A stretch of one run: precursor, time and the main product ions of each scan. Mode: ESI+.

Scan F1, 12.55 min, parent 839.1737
> 223.064  8
> 225.060  6
> 297.082  9
> 299.059  29
> 300.062  31
> 355.069  15
> 357.076  8
> 359.028  13
> 371.095  17
> 372.101  13
> 373.100  17
> 374.096  7
> 445.119  7
> 446.120  13
> 447.125  9
> 507.405  6
> 836.227  10
> 839.175  100

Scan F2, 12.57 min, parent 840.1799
> 208.041  7
> 223.058  10
> 225.053  12
> 227.056  9
> 228.041  7
> 273.196  7
> 285.012  8
> 287.003  8
> 299.061  12
> 301.056  10
> 358.064  7
> 371.104  6
> 372.103  7
> 373.082  9
> 447.119  17
> 836.227  10
> 838.209  6
> 840.174  100

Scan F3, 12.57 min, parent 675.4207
> 225.051  11
> 240.862  10
> 260.156  13
> 261.964  15
> 271.933  11
> 341.812  12
> 342.812  14
> 382.965  10
> 395.360  10
> 509.877  12
> 518.909  12
> 519.364  10
> 601.565  10
> 612.025  10
> 640.469  10
> 672.130  12
> 672.833  11
> 675.423  100

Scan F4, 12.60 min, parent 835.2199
> 99.079  15
> 149.045  13
> 208.037  15
> 223.061  25
> 225.039  37
> 267.003  17
> 281.054  16
> 285.016  26
> 297.084  23
> 299.060  59
> 300.062  26
> 355.066  31
> 356.072  32
> 357.065  14
> 371.101  100
> 372.102  30
> 429.089  13
> 446.119  15

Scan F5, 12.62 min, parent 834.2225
> 87.983  12
> 223.061  60
> 225.043  31
> 281.051  22
> 283.045  25
> 285.012  48
> 297.083  27
> 299.062  94
> 301.058  21
> 341.017  18
> 355.071  38
> 371.100  100
> 372.103  30
> 373.113  20
> 429.090  15
> 445.120  30
> 446.114  19
> 834.216  26

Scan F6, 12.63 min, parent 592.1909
> 167.056  26
> 191.006  27
> 205.064  22
> 223.063  37
> 225.044  100
> 226.041  51
> 271.103  21
> 281.054  28
> 283.024  37
> 299.060  85
> 300.063  37
> 418.995  23
> 503.116  29
> 505.081  21
> 559.139  22
> 575.167  39
> 576.164  31
> 577.166  29

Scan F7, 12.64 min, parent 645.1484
> 227.012  5
> 240.093  9
> 242.862  4
> 286.996  4
> 299.005  5
> 299.065  11
> 301.054  5
> 308.931  4
> 355.069  24
> 356.076  4
> 357.066  10
> 376.081  4
> 579.142  4
> 582.148  4
> 617.117  16
> 642.394  5
> 642.515  5
> 645.146  100

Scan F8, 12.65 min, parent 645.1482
> 173.987  4
> 224.078  5
> 240.084  5
> 241.096  4
> 242.092  4
> 269.976  5
> 273.103  4
> 285.006  4
> 355.064  11
> 356.070  7
> 357.064  25
> 358.076  6
> 375.090  8
> 579.124  10
> 617.122  10
> 618.115  6
> 619.115  7
> 645.150  100

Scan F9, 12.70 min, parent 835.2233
> 149.041  20
> 167.051  20
> 223.059  36
> 225.041  63
> 227.042  24
> 266.996  33
> 281.057  28
> 285.012  59
> 299.061  98
> 300.063  24
> 301.057  35
> 355.068  66
> 359.019  21
> 371.103  100
> 372.102  21
> 373.091  49
> 429.089  22
> 445.138  26

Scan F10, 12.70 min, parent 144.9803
> 121.964  100
> 123.963  11
> 131.959  21
> 144.980  19

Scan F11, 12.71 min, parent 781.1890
> 275.910  3
> 281.049  5
> 297.084  4
> 355.067  5
> 356.066  5
> 357.082  4
> 359.028  4
> 372.103  9
> 373.100  4
> 374.077  5
> 445.115  4
> 447.127  5
> 751.018  4
> 777.556  9
> 779.199  7
> 779.478  7
> 779.578  5
> 781.185  100

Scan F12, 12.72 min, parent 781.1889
> 223.064  3
> 225.041  2
> 227.031  2
> 284.025  2
> 298.081  2
> 299.076  3
> 300.056  3
> 301.059  3
> 355.069  3
> 356.073  2
> 359.030  2
> 371.101  3
> 372.102  8
> 373.097  3
> 429.082  2
> 447.119  3
> 779.213  2
> 781.187  100

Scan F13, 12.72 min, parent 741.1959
> 149.045  17
> 167.053  13
> 207.028  13
> 225.040  19
> 239.094  38
> 266.993  17
> 281.050  14
> 283.029  17
> 299.061  100
> 300.057  21
> 344.976  27
> 345.976  15
> 357.066  12
> 359.028  49
> 415.040  15
> 429.090  26
> 430.089  12
> 503.094  13

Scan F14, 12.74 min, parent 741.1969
> 149.043  29
> 167.055  33
> 225.043  21
> 239.094  32
> 281.055  18
> 285.010  11
> 299.060  100
> 300.062  28
> 344.976  14
> 355.068  21
> 359.028  30
> 360.024  11
> 415.038  16
> 429.090  24
> 430.092  11
> 503.105  27
> 504.114  15
> 505.105  11

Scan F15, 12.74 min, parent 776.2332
> 149.043  15
> 223.062  32
> 225.043  45
> 267.003  20
> 281.047  23
> 285.010  47
> 297.079  27
> 299.062  82
> 300.065  23
> 355.070  61
> 356.068  21
> 359.026  37
> 371.101  100
> 372.105  33
> 373.099  18
> 429.088  40
> 445.122  30
> 446.121  18

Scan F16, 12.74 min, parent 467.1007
> 132.982  2
> 224.046  3
> 227.037  3
> 261.140  3
> 286.008  3
> 299.113  2
> 307.133  4
> 326.884  2
> 359.036  3
> 361.023  3
> 431.049  2
> 431.079  3
> 431.122  4
> 447.116  3
> 448.095  4
> 449.135  4
> 467.100  100

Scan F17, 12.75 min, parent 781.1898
> 223.064  3
> 225.042  2
> 227.036  2
> 285.014  2
> 287.010  2
> 297.081  3
> 299.060  3
> 300.064  2
> 355.069  6
> 356.070  3
> 357.068  4
> 371.101  8
> 372.101  6
> 373.099  4
> 430.087  3
> 446.118  2
> 447.116  3
> 781.189  100

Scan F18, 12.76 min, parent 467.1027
> 103.050  5
> 192.985  3
> 207.032  2
> 233.030  4
> 300.063  2
> 311.191  3
> 349.106  2
> 382.904  3
> 409.238  1
> 429.169  2
> 431.086  2
> 452.430  3
> 464.224  2
> 464.251  3
> 467.102  100

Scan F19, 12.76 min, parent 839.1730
> 147.063  23
> 149.038  19
> 207.032  23
> 223.051  20
> 225.037  18
> 285.012  18
> 286.008  25
> 287.006  18
> 301.063  23
> 371.097  27
> 372.102  26
> 373.106  24
> 419.005  17
> 460.961  23
> 579.112  17
> 781.182  24
> 783.180  23
> 839.176  100

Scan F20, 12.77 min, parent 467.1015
> 172.045  3
> 281.058  2
> 339.301  2
> 355.066  3
> 400.956  2
> 406.818  2
> 421.231  1
> 423.161  1
> 423.751  2
> 427.804  2
> 429.088  1
> 437.255  2
> 447.119  1
> 447.359  2
> 449.344  3
> 463.378  2
> 465.281  1
> 467.101  100

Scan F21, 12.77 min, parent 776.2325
> 147.058  19
> 191.003  21
> 202.997  19
> 223.067  29
> 227.042  37
> 228.031  20
> 281.053  21
> 285.011  27
> 287.008  27
> 299.058  63
> 346.792  24
> 355.067  46
> 357.064  28
> 371.098  100
> 372.105  19
> 429.093  26
> 445.114  22
> 772.954  19

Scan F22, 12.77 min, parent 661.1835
> 147.063  14
> 149.046  11
> 173.141  13
> 214.156  23
> 223.063  14
> 225.041  13
> 227.039  24
> 265.020  9
> 268.997  9
> 281.062  12
> 285.008  14
> 287.011  13
> 355.069  10
> 373.104  9
> 374.114  9
> 431.081  10
> 433.084  12
> 661.177  100

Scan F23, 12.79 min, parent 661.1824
> 173.158  7
> 207.033  7
> 224.070  4
> 225.042  10
> 225.069  4
> 241.090  4
> 243.176  7
> 300.081  6
> 355.060  9
> 357.062  9
> 359.064  5
> 371.107  4
> 372.102  7
> 431.102  7
> 445.112  4
> 446.122  5
> 447.108  5
> 661.181  100

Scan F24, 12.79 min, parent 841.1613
> 123.115  7
> 168.047  7
> 223.073  7
> 239.092  10
> 240.102  6
> 269.003  8
> 284.793  6
> 299.059  13
> 337.109  9
> 355.074  7
> 357.063  8
> 372.094  8
> 404.722  7
> 420.008  7
> 565.068  7
> 576.263  6
> 839.175  83
> 841.168  100

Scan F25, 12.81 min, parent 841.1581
> 225.049  6
> 268.994  5
> 281.066  5
> 299.056  6
> 355.070  7
> 357.061  5
> 371.104  11
> 373.114  6
> 374.094  6
> 402.045  6
> 431.087  4
> 439.452  5
> 475.997  4
> 538.647  4
> 677.524  4
> 838.522  5
> 839.181  43
> 841.154  100

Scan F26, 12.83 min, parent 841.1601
> 133.010  10
> 147.063  13
> 214.986  13
> 282.051  12
> 301.061  10
> 358.071  15
> 371.101  13
> 405.171  10
> 447.122  18
> 538.424  16
> 581.102  11
> 668.783  17
> 837.206  13
> 837.535  17
> 837.731  15
> 838.208  11
> 839.167  100
> 841.171  66

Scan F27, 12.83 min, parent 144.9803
> 121.964  100
> 123.963  13
> 131.959  19
> 144.981  22

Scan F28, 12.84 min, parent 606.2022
> 209.012  21
> 223.041  35
> 225.043  100
> 226.053  21
> 239.092  23
> 265.014  23
> 266.999  21
> 275.091  31
> 283.019  21
> 299.062  47
> 300.062  31
> 301.057  22
> 344.977  25
> 355.057  57
> 359.030  21
> 401.001  22
> 589.178  27
> 591.174  42

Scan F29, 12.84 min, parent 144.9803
> 121.964  100
> 123.962  12
> 131.959  15
> 144.980  37

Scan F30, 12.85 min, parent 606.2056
> 149.044  27
> 223.058  33
> 225.043  87
> 265.022  24
> 299.062  69
> 300.059  26
> 302.059  26
> 326.969  23
> 344.971  23
> 355.067  59
> 356.074  35
> 359.022  25
> 371.101  38
> 573.140  24
> 589.176  100
> 590.176  44
> 603.279  21
> 603.420  48

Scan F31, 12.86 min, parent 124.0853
> 83.059  2
> 124.085  100

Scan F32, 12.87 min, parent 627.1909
> 151.021  3
> 189.082  4
> 207.032  5
> 209.003  3
> 225.042  10
> 226.042  9
> 227.025  7
> 235.123  4
> 284.983  3
> 285.025  6
> 291.124  9
> 293.132  8
> 300.052  3
> 301.058  9
> 357.032  3
> 372.096  3
> 625.256  7
> 627.192  100

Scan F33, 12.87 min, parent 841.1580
> 153.050  10
> 173.987  10
> 195.972  10
> 226.036  11
> 239.094  19
> 268.992  12
> 283.058  14
> 284.829  11
> 350.935  10
> 418.995  18
> 463.107  10
> 481.972  12
> 506.092  10
> 590.964  10
> 615.414  12
> 806.551  13
> 839.172  67
> 841.157  100

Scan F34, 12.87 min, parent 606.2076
> 207.032  22
> 218.271  12
> 225.043  100
> 226.039  14
> 227.009  14
> 267.008  19
> 285.008  26
> 291.131  44
> 300.081  12
> 324.983  18
> 341.008  14
> 355.072  13
> 359.024  18
> 360.028  13
> 361.031  28
> 371.101  23
> 431.078  15
> 445.122  14

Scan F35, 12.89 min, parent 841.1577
> 149.043  19
> 205.125  13
> 225.045  12
> 266.988  10
> 299.060  8
> 324.978  9
> 358.749  8
> 360.036  12
> 361.040  8
> 580.093  11
> 580.966  10
> 650.919  8
> 776.544  8
> 778.641  9
> 807.535  10
> 837.065  9
> 839.177  41
> 841.166  100

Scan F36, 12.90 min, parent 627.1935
> 165.076  4
> 190.918  3
> 225.044  15
> 226.043  5
> 227.037  5
> 236.123  4
> 245.044  3
> 291.121  4
> 293.117  4
> 294.125  4
> 361.021  4
> 371.113  4
> 373.141  4
> 429.083  3
> 447.095  4
> 447.128  5
> 625.228  5
> 627.195  100

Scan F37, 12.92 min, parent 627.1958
> 115.959  6
> 190.901  7
> 199.081  7
> 208.034  10
> 225.059  12
> 227.041  7
> 268.986  8
> 282.049  7
> 283.039  9
> 291.128  7
> 294.032  6
> 299.063  20
> 301.064  20
> 358.064  6
> 361.025  7
> 505.100  7
> 625.235  10
> 627.194  100

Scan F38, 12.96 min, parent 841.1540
> 149.043  17
> 150.043  13
> 194.021  12
> 281.150  10
> 287.005  10
> 300.066  10
> 341.030  10
> 341.157  12
> 355.069  16
> 364.927  12
> 373.102  11
> 423.324  11
> 565.035  10
> 565.149  11
> 613.491  10
> 837.567  14
> 839.178  46
> 841.154  100

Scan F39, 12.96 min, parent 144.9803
> 121.964  100
> 123.963  7
> 131.960  21
> 144.981  19

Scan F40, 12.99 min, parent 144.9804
> 121.964  100
> 123.962  11
> 131.960  18
> 144.980  21

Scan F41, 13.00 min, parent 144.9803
> 121.964  100
> 123.963  7
> 131.962  13
> 144.981  25

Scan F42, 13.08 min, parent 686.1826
> 223.063  60
> 225.042  74
> 283.027  17
> 285.012  38
> 297.082  51
> 299.058  100
> 300.062  30
> 301.055  20
> 355.070  95
> 356.074  26
> 359.029  24
> 371.100  84
> 372.106  41
> 373.099  19
> 374.084  21
> 429.082  31
> 683.221  26
> 686.182  100

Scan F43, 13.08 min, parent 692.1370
> 207.028  12
> 225.035  10
> 227.031  20
> 268.983  14
> 281.066  10
> 282.049  7
> 285.007  15
> 297.077  10
> 299.057  29
> 299.085  13
> 302.049  10
> 356.068  9
> 357.067  11
> 359.007  7
> 374.113  7
> 431.103  7
> 689.182  8
> 692.139  100

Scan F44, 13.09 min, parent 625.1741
> 75.049  12
> 150.048  16
> 223.060  25
> 225.042  64
> 227.035  10
> 285.012  28
> 288.000  11
> 299.059  37
> 301.058  13
> 303.022  12
> 355.065  16
> 356.071  22
> 371.098  23
> 372.108  12
> 373.097  13
> 446.130  12
> 589.114  10
> 625.176  100

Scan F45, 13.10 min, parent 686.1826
> 223.061  77
> 225.041  70
> 226.044  17
> 266.999  18
> 285.009  33
> 297.082  61
> 298.081  15
> 299.061  89
> 300.064  22
> 355.070  93
> 356.072  27
> 357.069  16
> 359.023  15
> 371.101  100
> 372.100  39
> 373.089  23
> 429.088  27
> 686.182  69

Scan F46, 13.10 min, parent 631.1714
> 224.060  8
> 225.043  15
> 227.039  9
> 266.995  6
> 268.996  7
> 283.040  6
> 299.063  21
> 300.057  8
> 301.058  7
> 302.057  5
> 355.070  7
> 356.072  7
> 357.067  9
> 371.105  6
> 372.102  7
> 373.098  15
> 431.086  7
> 631.173  100

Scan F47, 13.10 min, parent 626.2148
> 207.037  19
> 223.062  40
> 225.043  100
> 266.996  25
> 267.999  15
> 268.979  17
> 283.027  24
> 285.008  59
> 297.080  24
> 299.062  61
> 300.064  30
> 301.057  19
> 355.070  32
> 356.073  28
> 359.028  25
> 371.100  60
> 372.107  29
> 445.117  18

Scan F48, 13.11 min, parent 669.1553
> 167.057  15
> 223.062  16
> 225.048  24
> 226.044  11
> 227.024  14
> 266.993  11
> 281.049  16
> 283.022  22
> 285.034  14
> 286.007  21
> 297.080  14
> 299.064  43
> 300.063  20
> 355.070  100
> 356.069  26
> 359.033  12
> 371.100  24
> 372.103  12

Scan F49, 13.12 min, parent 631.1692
> 223.064  23
> 225.043  12
> 227.038  7
> 285.011  8
> 287.003  8
> 299.059  18
> 300.062  9
> 301.060  14
> 355.061  8
> 356.075  5
> 357.061  10
> 361.024  8
> 371.097  13
> 372.102  6
> 373.099  16
> 374.099  5
> 447.117  7
> 631.169  100

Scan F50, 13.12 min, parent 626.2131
> 223.061  57
> 225.042  100
> 226.042  24
> 266.999  20
> 281.050  40
> 285.007  64
> 286.007  14
> 297.083  28
> 299.059  96
> 300.058  26
> 355.068  60
> 356.068  28
> 357.065  16
> 359.022  24
> 371.100  95
> 372.104  25
> 373.100  19
> 445.119  19

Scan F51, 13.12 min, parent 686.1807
> 209.013  20
> 223.060  37
> 225.042  76
> 226.042  21
> 266.997  40
> 281.055  23
> 283.032  22
> 285.007  29
> 297.079  25
> 299.065  79
> 300.056  32
> 355.071  66
> 356.068  33
> 371.098  100
> 372.100  37
> 373.105  17
> 429.084  26
> 686.179  18

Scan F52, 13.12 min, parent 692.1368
> 123.044  7
> 209.015  6
> 224.047  11
> 225.037  9
> 226.033  9
> 266.018  9
> 285.006  14
> 299.070  15
> 300.057  8
> 301.057  21
> 356.089  8
> 358.058  12
> 371.098  7
> 374.107  18
> 375.099  8
> 431.085  8
> 631.163  17
> 692.133  100

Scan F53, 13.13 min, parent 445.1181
> 92.947  9
> 149.047  8
> 167.056  14
> 226.038  8
> 240.087  9
> 273.915  10
> 283.037  17
> 324.077  11
> 324.981  15
> 341.022  9
> 342.011  12
> 343.992  8
> 359.027  100
> 360.034  16
> 361.015  15
> 429.087  27
> 430.079  34
> 445.124  10

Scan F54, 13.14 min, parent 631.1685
> 223.065  13
> 225.049  8
> 225.062  10
> 226.045  7
> 227.038  6
> 285.009  14
> 286.013  6
> 299.061  15
> 300.058  11
> 301.051  10
> 355.068  10
> 356.067  11
> 357.078  6
> 371.102  9
> 372.103  6
> 373.113  9
> 431.089  6
> 631.167  100

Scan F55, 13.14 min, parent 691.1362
> 223.064  10
> 225.039  25
> 226.043  7
> 227.041  11
> 267.997  8
> 285.006  16
> 286.012  10
> 287.010  6
> 299.063  24
> 300.065  7
> 301.056  23
> 355.066  20
> 356.076  10
> 357.064  13
> 371.101  16
> 373.095  17
> 374.098  9
> 691.137  100

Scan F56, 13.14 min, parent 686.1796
> 207.032  20
> 223.063  64
> 225.041  74
> 226.043  16
> 267.000  26
> 281.051  18
> 283.026  21
> 285.010  47
> 297.078  27
> 298.086  17
> 299.057  99
> 355.068  62
> 356.069  39
> 357.065  26
> 371.100  100
> 372.099  48
> 373.092  29
> 429.081  24

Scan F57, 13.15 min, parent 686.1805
> 207.034  13
> 223.062  49
> 224.063  11
> 225.042  32
> 266.999  13
> 281.049  11
> 285.010  29
> 297.081  30
> 299.061  66
> 300.063  18
> 355.069  67
> 356.066  17
> 357.065  14
> 371.101  100
> 372.103  31
> 373.097  16
> 429.086  16
> 686.183  18

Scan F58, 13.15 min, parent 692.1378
> 223.060  6
> 224.063  7
> 225.043  15
> 227.035  10
> 268.001  6
> 281.055  6
> 299.061  12
> 300.074  11
> 301.056  13
> 356.061  7
> 357.071  10
> 358.072  7
> 372.102  11
> 373.097  6
> 374.099  8
> 375.077  7
> 689.186  6
> 692.139  100

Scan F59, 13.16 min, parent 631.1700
> 91.050  8
> 170.938  11
> 199.096  13
> 227.042  13
> 270.994  8
> 280.870  11
> 281.055  10
> 299.065  9
> 302.041  8
> 361.036  12
> 371.080  9
> 373.110  25
> 418.860  8
> 501.969  10
> 541.500  10
> 546.651  11
> 629.546  11
> 631.164  100

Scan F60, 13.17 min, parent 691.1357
> 223.060  11
> 224.065  3
> 225.041  11
> 226.041  4
> 227.036  3
> 281.048  5
> 297.081  6
> 298.083  5
> 299.062  11
> 300.062  6
> 301.056  5
> 355.065  4
> 356.072  7
> 357.067  9
> 371.096  8
> 372.100  5
> 373.102  10
> 691.135  100

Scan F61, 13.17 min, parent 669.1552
> 207.031  13
> 223.059  32
> 224.064  21
> 225.045  36
> 266.993  20
> 281.053  21
> 285.010  29
> 297.076  52
> 299.056  36
> 300.058  14
> 355.071  100
> 356.070  41
> 357.067  15
> 359.027  16
> 371.099  52
> 371.129  13
> 372.102  31
> 373.084  13

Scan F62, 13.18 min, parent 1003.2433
> 223.067  11
> 225.037  7
> 268.981  6
> 285.006  16
> 297.078  6
> 299.066  23
> 355.067  18
> 356.073  14
> 359.030  9
> 360.039  6
> 371.092  14
> 372.100  6
> 373.088  11
> 431.079  7
> 445.100  7
> 446.101  8
> 447.116  7
> 1003.243  100

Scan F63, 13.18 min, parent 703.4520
> 117.089  9
> 169.122  14
> 179.966  11
> 281.132  10
> 355.088  14
> 366.134  10
> 368.310  11
> 425.982  12
> 436.032  13
> 446.123  11
> 509.230  11
> 572.653  9
> 582.422  13
> 617.120  23
> 700.666  10
> 701.158  50
> 701.251  16
> 703.449  100

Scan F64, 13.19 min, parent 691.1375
> 223.061  9
> 225.044  16
> 226.037  7
> 283.034  9
> 299.056  12
> 300.064  10
> 301.065  7
> 355.070  21
> 356.069  15
> 357.064  15
> 371.083  6
> 372.101  13
> 373.087  6
> 374.096  6
> 429.089  6
> 430.089  14
> 431.079  9
> 691.139  100

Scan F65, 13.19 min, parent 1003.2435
> 223.063  9
> 224.064  9
> 265.012  9
> 267.002  9
> 268.989  9
> 281.051  11
> 285.009  16
> 287.014  16
> 299.060  25
> 341.020  10
> 355.068  28
> 356.066  15
> 371.101  21
> 430.088  9
> 445.112  13
> 447.123  14
> 587.536  9
> 1003.245  100

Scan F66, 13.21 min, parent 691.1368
> 123.047  8
> 188.902  14
> 190.892  9
> 195.970  7
> 208.992  7
> 227.049  10
> 287.003  7
> 297.069  7
> 299.059  14
> 300.077  10
> 302.058  7
> 355.072  8
> 357.063  13
> 371.112  9
> 373.107  26
> 381.288  9
> 687.493  9
> 691.141  100

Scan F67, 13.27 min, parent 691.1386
> 121.100  11
> 190.898  16
> 193.157  10
> 208.035  10
> 209.027  10
> 223.075  18
> 225.039  16
> 225.073  11
> 267.006  15
> 268.995  11
> 287.816  9
> 298.085  9
> 299.061  10
> 357.064  11
> 419.229  20
> 463.358  10
> 689.483  17
> 691.137  100

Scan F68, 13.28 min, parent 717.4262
> 81.029  13
> 91.062  14
> 117.091  15
> 137.093  13
> 149.041  20
> 214.161  19
> 227.814  13
> 240.087  11
> 242.111  17
> 243.170  15
> 373.061  11
> 386.152  10
> 441.212  20
> 497.277  46
> 498.287  22
> 595.471  18
> 665.469  13
> 717.434  100

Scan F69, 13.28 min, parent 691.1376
> 178.104  9
> 212.971  14
> 213.082  14
> 221.155  23
> 223.067  19
> 226.035  10
> 239.099  9
> 267.002  15
> 292.084  9
> 299.064  27
> 303.087  12
> 357.079  11
> 374.098  20
> 416.047  9
> 432.060  10
> 688.833  12
> 689.263  11
> 691.141  100

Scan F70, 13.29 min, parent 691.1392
> 87.974  12
> 121.062  8
> 155.108  8
> 190.900  32
> 225.051  10
> 251.124  8
> 297.944  9
> 299.084  28
> 307.021  12
> 355.074  22
> 358.048  8
> 372.096  11
> 379.178  12
> 418.815  8
> 671.180  9
> 674.175  8
> 689.138  12
> 691.139  100

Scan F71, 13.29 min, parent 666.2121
> 92.059  13
> 207.036  15
> 209.012  34
> 223.057  49
> 225.042  100
> 226.042  12
> 227.019  14
> 261.067  12
> 281.051  15
> 282.055  17
> 297.082  18
> 299.060  62
> 300.063  12
> 355.071  29
> 356.079  21
> 634.148  19
> 649.176  54
> 650.178  20

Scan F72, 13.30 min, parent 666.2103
> 167.056  17
> 223.064  50
> 225.042  79
> 226.042  18
> 281.054  14
> 282.050  15
> 299.061  94
> 355.067  64
> 356.068  20
> 359.028  16
> 371.098  19
> 633.147  35
> 634.154  17
> 649.179  45
> 650.180  52
> 651.177  20
> 651.216  14
> 666.213  100

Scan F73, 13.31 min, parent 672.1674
> 149.045  8
> 210.002  5
> 223.062  7
> 225.045  8
> 226.042  5
> 227.038  6
> 228.037  7
> 269.003  6
> 286.004  5
> 287.005  4
> 300.060  6
> 328.987  5
> 337.131  5
> 355.064  7
> 356.070  10
> 669.194  7
> 670.206  8
> 672.165  100

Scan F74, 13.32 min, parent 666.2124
> 207.031  21
> 223.065  47
> 225.041  100
> 226.043  27
> 227.024  15
> 266.994  26
> 299.054  27
> 300.061  23
> 301.061  15
> 355.067  51
> 356.066  19
> 371.103  25
> 418.994  15
> 633.142  21
> 649.188  40
> 650.184  24
> 651.179  14
> 666.212  72

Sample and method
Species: Citrus sinensis
Instrument: maXis 4G
Extract: ethanol
Strain: Valencia orange
Material: leaf
Data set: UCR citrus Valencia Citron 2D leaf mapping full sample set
